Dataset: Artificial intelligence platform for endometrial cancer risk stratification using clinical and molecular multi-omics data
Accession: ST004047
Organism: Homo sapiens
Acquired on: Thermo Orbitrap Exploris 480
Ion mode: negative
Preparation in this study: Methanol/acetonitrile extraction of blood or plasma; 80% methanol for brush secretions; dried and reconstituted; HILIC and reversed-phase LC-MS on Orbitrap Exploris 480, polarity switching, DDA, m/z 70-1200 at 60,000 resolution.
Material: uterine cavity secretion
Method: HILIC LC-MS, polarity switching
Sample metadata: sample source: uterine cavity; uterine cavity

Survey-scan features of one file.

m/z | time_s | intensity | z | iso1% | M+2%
90.028 | 118 | 3.8e5 | - | - | -
315.197 | 119 | 1.2e6 | - | - | -
365.270 | 121 | 1.9e6 | 1 | 28 | -
225.027 | 121 | 1.3e6 | - | - | -
881.519 | 121 | 3.6e5 | - | - | -
289.050 | 121 | 1.4e6 | - | - | -
226.019 | 121 | 9.8e5 | - | - | -
264.158 | 121 | 9.5e5 | - | - | -
878.591 | 121 | 6.0e5 | 1 | 54 | -
697.481 | 121 | 5.9e5 | - | - | -
386.149 | 121 | 4.7e5 | - | - | -
387.253 | 121 | 3.8e5 | - | - | -
143.071 | 122 | 5.1e5 | - | - | -
861.568 | 122 | 5.1e5 | - | - | -
244.932 | 122 | 5.0e5 | - | - | -
143.108 | 122 | 4.1e5 | - | - | -
225.150 | 123 | 1.0e6 | - | - | -
999.738 | 123 | 3.9e5 | - | - | -
844.567 | 124 | 4.3e6 | 1 | 56 | -
819.593 | 124 | 2.4e6 | 1 | 25 | -
745.557 | 124 | 1.4e6 | 1 | 27 | -
86.025 | 124 | 1.1e6 | - | - | -
231.008 | 124 | 9.2e5 | - | - | -
90.732 | 124 | 8.8e5 | - | - | -
860.566 | 124 | 8.6e5 | - | - | -
271.076 | 124 | 6.9e5 | - | - | -
413.160 | 124 | 6.7e5 | - | - | -
169.012 | 124 | 5.9e5 | - | - | -
698.486 | 124 | 5.6e5 | - | - | -
756.554 | 124 | 5.5e5 | 1 | 59 | -
82.505 | 124 | 4.8e5 | - | - | -
269.249 | 124 | 4.2e5 | - | - | -
90.843 | 124 | 4.2e5 | - | - | -
298.024 | 124 | 3.8e5 | - | - | -
891.580 | 124 | 3.6e5 | - | - | -
128.018 | 125 | 3.6e6 | - | - | -
72.009 | 125 | 1.7e6 | - | - | -
99.045 | 125 | 6.0e5 | - | - | -
803.562 | 125 | 4.5e5 | 1 | 78 | -
369.301 | 125 | 3.8e5 | - | - | -
